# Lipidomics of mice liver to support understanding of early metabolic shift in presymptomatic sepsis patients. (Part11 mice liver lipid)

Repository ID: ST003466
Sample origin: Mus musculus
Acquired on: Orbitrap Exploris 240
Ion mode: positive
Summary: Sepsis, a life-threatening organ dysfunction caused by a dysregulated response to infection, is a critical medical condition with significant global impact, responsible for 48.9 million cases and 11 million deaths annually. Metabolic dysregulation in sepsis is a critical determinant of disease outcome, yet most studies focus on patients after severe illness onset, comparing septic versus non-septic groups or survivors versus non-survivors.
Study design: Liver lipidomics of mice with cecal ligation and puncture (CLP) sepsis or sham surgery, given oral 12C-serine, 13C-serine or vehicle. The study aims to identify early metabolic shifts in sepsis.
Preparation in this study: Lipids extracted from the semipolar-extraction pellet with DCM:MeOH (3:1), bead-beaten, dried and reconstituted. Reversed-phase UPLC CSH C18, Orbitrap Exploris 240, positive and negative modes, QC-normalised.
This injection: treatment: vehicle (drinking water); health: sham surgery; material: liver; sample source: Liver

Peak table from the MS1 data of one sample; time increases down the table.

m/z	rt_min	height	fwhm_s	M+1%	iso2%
227.447	5.41	3.3e5	4	-	-
519.138	5.41	3.2e5	5	-	-
704.524	5.43	9.0e5	8	39	-
554.175	5.43	4.9e5	16	55	-
707.169	5.43	3.0e5	15	-	-
1001.269	5.44	6.4e5	7	95	-
797.161	5.44	4.3e5	6	-	-
610.183	5.44	3.5e5	7	-	-
744.260	5.46	7.5e5	28	72	-
881.586	5.47	4.0e5	5	-	-
834.527	5.47	3.8e5	8	64	-
630.546	5.48	3.1e5	5	-	-
859.533	5.50	1.5e6	7	49	14
897.481	5.50	6.5e5	5	60	17
880.584	5.50	5.8e5	7	-	-
1000.195	5.50	5.1e5	6	78	69
736.492	5.50	3.0e5	5	35	-
881.515	5.51	1.1e6	5	59	15
972.164	5.51	7.8e5	6	85	80
1028.227	5.51	4.1e5	6	99	77
741.195	5.52	1.3e6	6	61	50
599.503	5.52	9.8e5	7	55	13
727.143	5.52	4.3e5	6	69	61
818.241	5.54	3.9e6	5	79	61
767.136	5.54	3.6e6	5	67	58
783.110	5.54	3.4e6	5	70	58
745.154	5.54	1.8e6	5	73	59
788.197	5.54	6.1e5	6	74	-
517.903	5.55	6.6e5	6	68	-
768.554	5.59	6.4e5	9	50	19
738.507	5.60	1.2e6	7	51	12
927.253	5.60	8.6e5	7	-	-
929.251	5.60	4.6e5	7	53	23
788.269	5.61	1.7e6	5	75	53
933.126	5.63	1.2e6	7	-	-
917.149	5.63	8.7e5	7	-	-
968.260	5.64	4.3e6	6	81	74
934.127	5.64	1.1e6	7	93	-
919.150	5.64	1.0e6	5	51	27
918.147	5.64	8.3e5	6	-	-
